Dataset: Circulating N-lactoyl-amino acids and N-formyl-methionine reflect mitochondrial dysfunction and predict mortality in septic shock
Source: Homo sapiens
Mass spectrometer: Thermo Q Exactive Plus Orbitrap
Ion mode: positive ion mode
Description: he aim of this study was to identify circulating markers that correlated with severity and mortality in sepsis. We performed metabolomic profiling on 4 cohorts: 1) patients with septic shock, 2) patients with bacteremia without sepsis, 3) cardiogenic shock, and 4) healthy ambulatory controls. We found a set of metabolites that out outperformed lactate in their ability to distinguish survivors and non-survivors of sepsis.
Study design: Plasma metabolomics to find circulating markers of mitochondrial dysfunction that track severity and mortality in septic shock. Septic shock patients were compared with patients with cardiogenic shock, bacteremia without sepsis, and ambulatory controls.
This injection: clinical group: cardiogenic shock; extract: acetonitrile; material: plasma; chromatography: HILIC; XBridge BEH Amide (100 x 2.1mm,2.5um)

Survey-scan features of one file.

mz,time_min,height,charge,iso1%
163.054,4.59,1.9e5,-,-
195.113,4.59,1.1e5,-,-
529.129,4.59,1.0e5,-,-
418.025,4.61,1.2e6,1,17
390.009,4.61,8.3e5,-,-
254.139,4.61,8.2e5,-,-
104.103,4.61,7.4e5,-,-
440.007,4.61,5.4e5,1,20
561.073,4.61,5.3e5,-,-
433.999,4.61,5.2e5,-,-
118.128,4.61,3.4e5,-,-
84.081,4.61,2.4e5,-,-
455.981,4.61,1.6e5,-,-
183.033,4.61,1.2e5,-,-
627.167,4.61,7.3e4,-,-
502.192,4.63,1.1e6,1,23
396.043,4.63,7.1e5,1,11
743.176,4.63,6.1e5,1,43
100.076,4.63,4.8e5,-,-
491.114,4.63,4.7e5,-,-
111.044,4.63,2.7e5,-,-
338.236,4.63,2.4e5,-,-
125.004,4.63,2.4e5,-,-
258.024,4.63,2.1e5,-,-
471.560,4.63,1.7e5,-,-
920.130,4.63,1.4e5,-,-
772.154,4.63,1.4e5,-,-
511.101,4.63,1.2e5,-,-
334.159,4.63,8.9e4,-,-
503.615,4.65,5.5e5,-,-
598.211,4.65,3.6e5,-,-
260.149,4.65,3.5e5,-,-
246.133,4.65,2.3e5,-,-
563.070,4.65,2.1e5,-,-
118.789,4.65,2.1e5,-,-
532.093,4.65,1.8e5,2,66
525.096,4.65,1.8e5,-,-
328.139,4.65,1.6e5,-,-
585.117,4.65,1.4e5,-,-
104.098,4.65,9.0e4,-,-
222.184,4.65,8.7e4,-,-
190.155,4.65,8.2e4,-,-
247.202,4.67,1.1e6,1,10
317.207,4.67,5.2e5,-,-
294.213,4.67,4.7e5,-,-
166.083,4.67,2.9e5,-,-
258.144,4.67,2.7e5,-,-
92.037,4.67,1.0e5,-,-
350.121,4.67,8.7e4,-,-
279.159,4.67,8.1e4,-,-
93.021,4.67,5.6e4,-,-
128.953,4.69,5.1e5,-,-
117.389,4.69,1.5e5,-,-
310.150,4.69,1.4e5,-,-
104.122,4.69,1.1e5,-,-
104.094,4.69,1.1e5,-,-
256.300,4.69,1.0e5,-,-
229.191,4.69,8.2e4,-,-
202.155,4.71,6.8e5,-,-
104.103,4.71,6.2e5,-,-
201.984,4.71,3.8e5,-,-
211.071,4.71,3.2e5,1,21
118.105,4.71,2.6e5,-,-
118.101,4.71,2.6e5,-,-
611.343,4.71,1.3e5,1,56
177.135,4.73,9.7e5,-,-
88.076,4.73,3.7e5,-,-
104.142,4.73,3.0e5,-,-
98.096,4.73,2.9e5,-,-
821.887,4.73,2.8e5,-,-
708.135,4.73,2.2e5,1,29
178.086,4.73,1.7e5,-,-
228.077,4.73,6.4e4,-,-
175.108,4.75,6.6e5,-,-
258.109,4.75,3.5e5,-,-
126.066,4.75,3.1e5,-,-
643.379,4.75,2.2e5,-,-
260.053,4.75,1.3e5,-,-
103.050,4.75,9.9e4,-,-
431.066,4.75,7.8e4,-,-
251.196,4.77,6.4e5,1,10
843.869,4.77,3.0e5,-,-
344.158,4.77,2.3e5,-,-
148.114,4.77,2.0e5,-,-
612.140,4.77,1.4e5,-,-
103.530,4.77,1.1e5,-,-
172.083,4.77,1.0e5,-,-
174.113,4.77,8.3e4,-,-
455.178,4.77,8.1e4,-,-
245.083,4.77,6.5e4,-,-
234.067,4.77,6.1e4,-,-
260.161,4.77,5.4e4,-,-
91.054,4.79,1.1e6,1,7
226.045,4.79,9.8e5,1,12
286.128,4.79,9.3e5,-,-
128.071,4.79,8.8e5,-,-
95.049,4.79,6.0e5,-,-
100.076,4.79,6.0e5,-,-
201.160,4.79,4.7e5,-,-
111.044,4.79,4.4e5,-,-
118.065,4.79,3.7e5,-,-
427.024,4.79,3.5e5,-,-
799.109,4.79,3.0e5,-,-
307.026,4.79,2.9e5,-,-
121.065,4.79,2.8e5,-,-
643.334,4.79,2.6e5,1,39
183.078,4.79,2.5e5,-,-
320.197,4.79,2.5e5,-,-
220.037,4.79,1.7e5,-,-
184.037,4.79,1.4e5,-,-
116.107,4.79,1.4e5,-,-
243.984,4.79,1.3e5,-,-
665.315,4.79,1.2e5,-,-
107.049,4.79,1.2e5,-,-
137.060,4.79,1.1e5,-,-
103.054,4.79,1.1e5,-,-
636.087,4.79,1.1e5,-,-
104.689,4.79,1.0e5,-,-
449.005,4.79,9.5e4,-,-
134.060,4.79,9.4e4,-,-
306.030,4.79,8.8e4,-,-
323.000,4.79,7.8e4,-,-
438.234,4.79,7.4e4,-,-
375.130,4.79,7.4e4,-,-
246.108,4.80,1.0e6,1,12
391.101,4.80,8.4e5,1,12
169.058,4.80,8.1e5,-,-
228.010,4.80,5.0e5,-,-
246.095,4.80,4.0e5,-,-
408.073,4.80,3.5e5,-,-
433.032,4.80,3.4e5,-,-
197.103,4.80,3.1e5,-,-
190.026,4.80,2.7e5,-,-
241.155,4.80,2.6e5,-,-
349.073,4.80,2.0e5,-,-
407.076,4.80,1.9e5,-,-
216.027,4.80,1.7e5,-,-
241.079,4.80,1.6e5,-,-
613.095,4.80,1.5e5,1,47
200.997,4.80,1.5e5,-,-
194.045,4.80,1.3e5,-,-
194.102,4.80,8.3e4,-,-
392.287,4.80,8.1e4,-,-
197.053,4.80,7.5e4,-,-
386.124,4.80,6.8e4,-,-
843.073,4.80,6.6e4,-,-
185.005,4.80,5.7e4,-,-
157.975,4.80,5.7e4,-,-
289.071,4.80,5.0e4,-,-
139.053,4.82,6.7e5,-,-
176.011,4.82,4.8e5,-,-
245.948,4.82,4.7e5,-,-
255.134,4.82,3.5e5,-,-
623.234,4.82,3.1e5,-,-
144.009,4.82,2.7e5,-,-
603.266,4.82,2.4e5,-,-
223.966,4.82,2.4e5,-,-
390.105,4.82,1.8e5,-,-
268.090,4.82,1.6e5,-,-
116.047,4.82,1.6e5,-,-
509.176,4.82,1.4e5,-,-
383.058,4.82,1.4e5,-,-
276.181,4.82,1.2e5,-,-
267.930,4.82,9.4e4,-,-
92.049,4.82,9.3e4,-,-
221.076,4.82,7.9e4,-,-
201.984,4.84,9.5e5,-,-
350.084,4.84,6.8e5,1,13
180.088,4.84,5.5e5,-,-
259.094,4.84,5.4e5,1,21
196.023,4.84,5.2e5,-,-
337.176,4.84,4.9e5,1,17
345.129,4.84,2.8e5,-,-
319.063,4.84,2.5e5,-,-
90.091,4.84,2.3e5,-,-
152.071,4.84,2.2e5,-,-
213.085,4.84,1.9e5,-,-
137.175,4.84,1.1e5,-,-
205.057,4.84,1.0e5,-,-
328.103,4.84,1.0e5,-,-
122.081,4.86,1.1e6,1,5
119.016,4.86,9.2e5,-,-
129.066,4.86,8.9e5,1,6
147.076,4.86,6.7e5,-,-
148.097,4.86,5.6e5,-,-
315.105,4.86,5.3e5,-,-
175.071,4.86,5.3e5,-,-
119.084,4.86,4.4e5,-,-
445.182,4.86,3.8e5,-,-
263.142,4.86,3.5e5,-,-
155.082,4.86,2.6e5,-,-
366.058,4.86,2.5e5,-,-
190.107,4.86,2.5e5,-,-
222.079,4.86,2.3e5,-,-
136.043,4.86,2.1e5,-,-
162.050,4.86,1.9e5,-,-
307.095,4.86,1.8e5,-,-
172.097,4.86,1.5e5,-,-
118.069,4.86,1.4e5,-,-
645.348,4.86,1.1e5,-,-
